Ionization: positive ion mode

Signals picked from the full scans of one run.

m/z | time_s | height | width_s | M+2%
182.959 | 42 | 4.8e2 | 4 | -
640.880 | 42 | 3.2e2 | 3 | -
112.006 | 42 | 3.1e2 | 5 | -
639.879 | 42 | 2.4e2 | 3 | -
638.882 | 42 | 2.4e2 | 3 | -
382.927 | 42 | 2.3e2 | 3 | -
114.987 | 42 | 1.9e2 | 5 | 17
225.986 | 42 | 1.9e2 | 3 | -
224.989 | 42 | 1.9e2 | 3 | -
642.872 | 42 | 1.7e2 | 3 | -
384.924 | 42 | 1.6e2 | 3 | -
128.019 | 42 | 1.4e2 | 5 | -
383.928 | 42 | 1.2e2 | 3 | -
670.829 | 42 | 1.1e2 | 4 | -
270.945 | 42 | 9.6e1 | 4 | -
299.899 | 42 | 8.6e1 | 4 | -
109.998 | 43 | 7.8e2 | 3 | -
223.985 | 43 | 5.5e2 | 3 | -
200.971 | 43 | 3.8e2 | 4 | -
111.009 | 43 | 3.0e2 | 4 | -
213.915 | 43 | 2.2e2 | 5 | -
641.875 | 43 | 2.1e2 | 4 | -
140.962 | 43 | 2.0e2 | 5 | -
184.960 | 43 | 2.0e2 | 4 | -
268.948 | 43 | 1.7e2 | 4 | -
183.963 | 43 | 1.5e2 | 3 | -
202.969 | 43 | 1.4e2 | 4 | -
201.973 | 43 | 1.3e2 | 4 | -
672.835 | 43 | 9.1e1 | 4 | -
526.900 | 43 | 8.9e1 | 4 | -
254.940 | 43 | 1.7e2 | 4 | -
151.035 | 43 | 1.2e2 | 4 | -
231.924 | 43 | 9.0e1 | 3 | -
527.887 | 43 | 7.7e1 | 3 | -
320.864 | 45 | 6.1e2 | 2 | -
510.781 | 46 | 1.7e2 | 3 | -
358.833 | 46 | 1.4e2 | 3 | -
1032.524 | 46 | 1.2e2 | 3 | -
678.700 | 46 | 1.1e2 | 4 | -
526.754 | 47 | 5.3e2 | 3 | -
274.873 | 47 | 4.8e2 | 3 | -
442.793 | 47 | 4.1e2 | 4 | -
610.716 | 47 | 1.7e2 | 3 | -
374.809 | 47 | 1.7e2 | 2 | -
444.791 | 47 | 1.6e2 | 2 | -
626.691 | 47 | 1.6e2 | 2 | -
780.636 | 47 | 1.0e2 | 2 | -
712.650 | 47 | 1.0e2 | 3 | -
880.550 | 47 | 8.4e1 | 4 | -
932.569 | 47 | 8.1e1 | 4 | -
290.842 | 47 | 2.4e3 | 3 | -
542.726 | 47 | 1.2e3 | 3 | -
458.765 | 47 | 8.8e2 | 4 | -
292.845 | 47 | 8.7e2 | 3 | -
544.725 | 47 | 5.8e2 | 3 | -
208.883 | 47 | 5.3e2 | 3 | -
124.923 | 47 | 2.2e2 | 4 | -
190.911 | 47 | 1.8e2 | 4 | -
546.726 | 47 | 1.4e2 | 3 | -
868.564 | 47 | 1.2e2 | 3 | -
294.845 | 47 | 1.2e2 | 4 | -
702.633 | 47 | 1.2e2 | 3 | -
878.572 | 47 | 1.1e2 | 4 | -
612.714 | 47 | 1.1e2 | 3 | -
864.594 | 47 | 1.0e2 | 4 | -
870.560 | 47 | 9.8e1 | 2 | -
1036.485 | 47 | 9.2e1 | 2 | -
122.921 | 48 | 1.0e3 | 4 | -
460.767 | 48 | 4.4e2 | 3 | -
532.712 | 48 | 1.3e2 | 2 | -
291.851 | 48 | 1.2e2 | 2 | -
212.847 | 49 | 4.4e2 | 2 | -
185.032 | 49 | 3.5e2 | 2 | -
105.111 | 49 | 1.2e2 | 2 | -
184.072 | 50 | 1.6e2 | 2 | -
305.134 | 50 | 1.5e2 | 2 | -
134.045 | 50 | 1.0e2 | 4 | -
147.075 | 50 | 2.2e2 | 4 | -
258.110 | 51 | 1.7e2 | 3 | -
186.015 | 51 | 7.8e1 | 3 | -
148.055 | 51 | 6.0e2 | 2 | -
102.054 | 51 | 1.4e2 | 3 | -
104.069 | 51 | 9.2e1 | 3 | -
219.027 | 52 | 1.4e2 | 7 | -
215.018 | 52 | 7.4e1 | 4 | -
219.024 | 53 | 1.4e2 | 5 | -
138.052 | 54 | 3.3e2 | 3 | -
455.113 | 54 | 2.3e2 | 2 | -
293.063 | 55 | 3.3e2 | 3 | -
263.013 | 55 | 5.0e2 | 7 | -
116.067 | 55 | 3.5e2 | 3 | -
543.129 | 56 | 6.9e2 | 3 | 13
382.080 | 56 | 6.9e2 | 4 | -
383.078 | 56 | 5.1e2 | 4 | -
723.193 | 56 | 3.6e2 | 3 | -
343.121 | 56 | 2.2e2 | 2 | -
261.037 | 56 | 1.1e2 | 3 | -
476.161 | 56 | 8.6e1 | 3 | -
325.110 | 57 | 4.7e2 | 2 | -
335.062 | 57 | 3.6e2 | 2 | -
